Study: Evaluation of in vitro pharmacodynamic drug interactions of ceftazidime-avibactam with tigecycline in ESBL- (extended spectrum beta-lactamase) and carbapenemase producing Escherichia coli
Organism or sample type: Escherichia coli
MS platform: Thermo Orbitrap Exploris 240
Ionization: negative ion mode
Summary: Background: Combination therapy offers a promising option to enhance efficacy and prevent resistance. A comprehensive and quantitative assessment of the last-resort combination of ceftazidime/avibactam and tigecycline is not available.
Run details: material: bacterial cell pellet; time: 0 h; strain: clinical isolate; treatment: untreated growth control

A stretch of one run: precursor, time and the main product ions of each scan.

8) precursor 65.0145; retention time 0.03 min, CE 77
    64.0068 / 2
    65.0146 / 100

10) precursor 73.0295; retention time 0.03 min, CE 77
    55.0147 / 1
    73.0296 / 100

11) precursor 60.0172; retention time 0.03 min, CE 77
    59.9854 / 3
    60.0173 / 100

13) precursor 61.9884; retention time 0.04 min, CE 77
    45.9935 / 7
    61.9885 / 100

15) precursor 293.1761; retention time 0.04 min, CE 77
    71.0142 / 7
    96.9603 / 5
    192.1160 / 7
    220.1470 / 50
    221.1550 / 100
    221.1826 / 4
    236.1055 / 54
    236.1341 / 3
    274.8818 / 6
    293.1790 / 3

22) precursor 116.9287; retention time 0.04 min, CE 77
    68.8997 / 2
    90.0098 / 7
    99.9260 / 33
    116.9285 / 100

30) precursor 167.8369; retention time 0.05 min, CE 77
    75.9903 / 8
    132.8681 / 100
    134.1015 / 7
    167.8372 / 14

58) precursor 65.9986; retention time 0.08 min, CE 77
    42.9086 / 4
    53.6999 / 4
    65.9987 / 100

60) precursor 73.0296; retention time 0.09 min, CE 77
    73.0296 / 100

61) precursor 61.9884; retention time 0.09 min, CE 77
    45.9935 / 8
    61.9885 / 100

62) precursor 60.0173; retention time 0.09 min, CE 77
    59.9855 / 2
    60.0173 / 100

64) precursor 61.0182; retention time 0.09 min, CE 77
    60.9931 / 1
    61.0182 / 100

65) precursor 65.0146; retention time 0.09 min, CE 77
    64.0069 / 3
    65.0146 / 100

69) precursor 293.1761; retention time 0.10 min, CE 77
    71.0140 / 7
    96.9604 / 4
    192.1159 / 6
    193.1601 / 3
    220.1470 / 49
    221.1548 / 100
    236.0752 / 3
    236.1055 / 68
    274.8819 / 8
    293.1767 / 7

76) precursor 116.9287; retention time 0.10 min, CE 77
    48.0732 / 1
    85.0509 / 1
    90.0101 / 2
    99.9260 / 32
    116.9287 / 100

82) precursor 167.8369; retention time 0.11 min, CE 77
    75.9512 / 5
    132.8680 / 100
    157.8438 / 5
    167.8371 / 10

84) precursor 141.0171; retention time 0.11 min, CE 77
    41.4043 / 3
    59.0139 / 100
    101.9239 / 3
    114.0099 / 3

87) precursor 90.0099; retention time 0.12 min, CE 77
    40.4158 / 5
    46.1915 / 5
    62.1605 / 6
    86.3172 / 5
    90.0099 / 100

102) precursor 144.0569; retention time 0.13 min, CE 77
    129.0342 / 16
    144.0571 / 100

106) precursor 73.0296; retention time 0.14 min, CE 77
    73.0296 / 100

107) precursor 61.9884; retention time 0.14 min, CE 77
    45.9935 / 8
    61.9885 / 100

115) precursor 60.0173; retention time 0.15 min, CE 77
    59.9854 / 2
    60.0173 / 100

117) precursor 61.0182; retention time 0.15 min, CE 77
    60.9933 / 1
    61.0181 / 100

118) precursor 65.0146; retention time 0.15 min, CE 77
    64.0068 / 3
    65.0146 / 100

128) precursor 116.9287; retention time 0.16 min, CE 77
    41.9763 / 2
    90.0096 / 7
    99.9260 / 36
    116.9284 / 100

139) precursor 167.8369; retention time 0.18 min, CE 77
    46.7079 / 5
    75.9390 / 4
    82.2878 / 4
    132.8681 / 100
    167.8370 / 13

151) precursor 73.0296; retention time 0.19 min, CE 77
    51.9967 / 1
    73.0296 / 100

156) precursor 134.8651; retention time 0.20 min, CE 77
    73.9587 / 3
    92.0258 / 3
    99.9259 / 4
    134.8658 / 100

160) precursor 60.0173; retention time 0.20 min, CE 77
    59.0139 / 1
    59.9854 / 4
    60.0173 / 100

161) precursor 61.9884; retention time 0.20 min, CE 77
    45.9935 / 6
    61.9885 / 100

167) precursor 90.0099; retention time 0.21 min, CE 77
    40.5253 / 6
    90.0100 / 100

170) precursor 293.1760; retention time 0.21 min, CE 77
    71.0141 / 5
    96.9603 / 4
    177.0928 / 3
    192.1164 / 6
    193.1606 / 3
    220.1472 / 52
    221.1549 / 100
    236.1057 / 58
    274.8813 / 6
    293.1793 / 5

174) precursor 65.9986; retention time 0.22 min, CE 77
    47.3136 / 6
    65.9987 / 100

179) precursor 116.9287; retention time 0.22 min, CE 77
    90.0097 / 6
    99.9260 / 34
    116.9285 / 100

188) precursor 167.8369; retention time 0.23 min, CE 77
    55.9814 / 6
    132.8681 / 100
    167.8376 / 15

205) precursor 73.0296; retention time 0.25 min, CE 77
    73.0296 / 100

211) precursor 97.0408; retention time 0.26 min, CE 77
    76.9691 / 33
    78.9595 / 100
    78.9670 / 40
    97.0407 / 89

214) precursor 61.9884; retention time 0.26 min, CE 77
    45.9935 / 7
    61.9885 / 100

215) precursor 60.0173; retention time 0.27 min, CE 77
    59.0139 / 1
    59.9854 / 2
    60.0173 / 100

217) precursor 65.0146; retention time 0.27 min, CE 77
    64.0068 / 3
    65.0146 / 100

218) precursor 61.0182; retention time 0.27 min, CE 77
    60.9931 / 2
    61.0182 / 100

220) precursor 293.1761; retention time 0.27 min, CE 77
    71.0139 / 4
    96.9604 / 4
    192.1162 / 7
    220.1471 / 54
    221.1550 / 100
    221.1824 / 4
    236.0753 / 2
    236.1057 / 55
    274.8812 / 10
    293.1792 / 4

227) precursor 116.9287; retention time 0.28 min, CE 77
    90.0100 / 12
    99.9260 / 39
    116.9285 / 100

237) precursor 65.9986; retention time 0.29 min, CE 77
    62.2080 / 3
    65.9986 / 100

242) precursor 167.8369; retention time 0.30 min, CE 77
    55.0063 / 4
    73.9277 / 4
    132.8681 / 100
    167.8372 / 14

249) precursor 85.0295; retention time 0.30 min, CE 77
    55.5703 / 35
    85.0296 / 100

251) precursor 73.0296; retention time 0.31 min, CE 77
    73.0297 / 100

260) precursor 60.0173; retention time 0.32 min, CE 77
    59.9855 / 2
    60.0173 / 100

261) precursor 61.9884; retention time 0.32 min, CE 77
    45.9935 / 9
    61.9885 / 100

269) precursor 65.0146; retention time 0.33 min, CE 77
    64.0070 / 2
    65.0146 / 100

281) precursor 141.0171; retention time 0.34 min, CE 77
    40.9886 / 2
    41.9986 / 2
    59.0139 / 100

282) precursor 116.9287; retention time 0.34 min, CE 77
    90.0098 / 7
    99.9259 / 37
    112.8796 / 2
    116.9286 / 100

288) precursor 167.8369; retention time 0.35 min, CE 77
    43.9752 / 4
    96.9298 / 4
    132.8681 / 100
    167.8376 / 15

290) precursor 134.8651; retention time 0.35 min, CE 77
    41.9986 / 4
    56.9832 / 3
    65.0146 / 5
    65.9984 / 3
    73.9295 / 3
    93.0460 / 3
    99.9257 / 7
    134.8657 / 100

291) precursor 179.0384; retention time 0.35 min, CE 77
    48.8092 / 100
    54.3565 / 83
    60.5704 / 82
    70.2461 / 89
    80.3650 / 86

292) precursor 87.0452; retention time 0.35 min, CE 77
    87.0454 / 100

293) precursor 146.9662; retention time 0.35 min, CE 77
    41.0147 / 12
    61.9885 / 100
    65.0148 / 7
    120.0566 / 6

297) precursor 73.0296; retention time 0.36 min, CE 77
    73.0296 / 100

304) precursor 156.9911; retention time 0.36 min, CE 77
    53.5779 / 18
    59.0140 / 100
    121.2948 / 17

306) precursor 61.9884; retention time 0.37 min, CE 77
    45.9935 / 7
    61.9885 / 100
